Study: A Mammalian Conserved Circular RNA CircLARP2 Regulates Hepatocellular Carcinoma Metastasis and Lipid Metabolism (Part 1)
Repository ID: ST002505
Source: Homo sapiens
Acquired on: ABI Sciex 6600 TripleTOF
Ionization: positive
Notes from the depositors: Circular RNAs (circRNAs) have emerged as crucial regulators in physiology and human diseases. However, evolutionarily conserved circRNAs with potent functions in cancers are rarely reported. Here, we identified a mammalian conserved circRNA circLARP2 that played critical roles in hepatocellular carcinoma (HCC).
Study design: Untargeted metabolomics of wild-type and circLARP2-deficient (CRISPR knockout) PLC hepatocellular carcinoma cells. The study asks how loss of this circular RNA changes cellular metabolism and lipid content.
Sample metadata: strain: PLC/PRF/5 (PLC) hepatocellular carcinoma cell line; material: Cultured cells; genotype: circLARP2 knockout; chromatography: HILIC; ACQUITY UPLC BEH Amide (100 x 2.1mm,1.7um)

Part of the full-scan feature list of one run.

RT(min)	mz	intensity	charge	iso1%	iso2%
16.04	858.729	3.1e6	1	51	-
16.04	1443.923	2.8e6	1	99	64
16.04	1437.905	2.2e6	1	77	-
16.04	623.502	2.2e6	1	48	-
16.06	815.698	5.4e6	-	-	-
16.07	864.695	2.2e6	-	-	-
16.09	1128.314	3.4e6	1	109	-
16.10	886.759	3.6e6	1	58	20
16.12	816.703	4.4e6	1	44	-
16.12	860.743	3.0e6	1	55	18
16.12	1040.823	1.8e6	1	77	33
16.14	599.502	1.7e7	1	44	-
16.14	1447.957	1.5e7	1	92	55
16.14	1471.033	8.2e6	1	81	48
16.14	1469.935	2.5e6	1	87	-
16.14	1014.807	2.1e6	1	65	26
16.15	894.752	3.1e6	1	56	-
16.15	866.723	2.0e6	1	68	-
16.15	518.492	1.8e6	1	32	-
16.17	680.690	5.7e6	1	47	11
16.19	780.705	1.8e6	1	61	-
16.19	535.471	1.7e6	1	38	-
16.21	1405.992	1.0e7	1	52	17
16.21	1469.019	9.6e6	1	89	-
16.21	1361.947	3.1e6	1	81	38
16.21	806.721	2.3e6	1	59	15
16.21	778.690	1.9e6	1	55	-
16.21	650.680	1.9e6	1	50	-
16.22	1387.962	1.9e7	1	87	37
16.22	1452.997	1.2e7	-	-	-
16.22	1409.942	6.9e6	1	77	40
16.22	1473.973	4.5e6	1	85	-
16.22	920.767	2.1e6	1	71	-
16.22	1493.020	2.0e6	1	99	-
16.22	892.737	1.9e6	1	60	-
16.22	649.518	1.7e6	1	61	-
16.24	561.487	1.5e7	1	40	9
16.24	590.521	3.9e6	-	-	-
16.24	674.679	2.3e6	1	51	-
16.26	1413.978	1.6e7	1	92	40
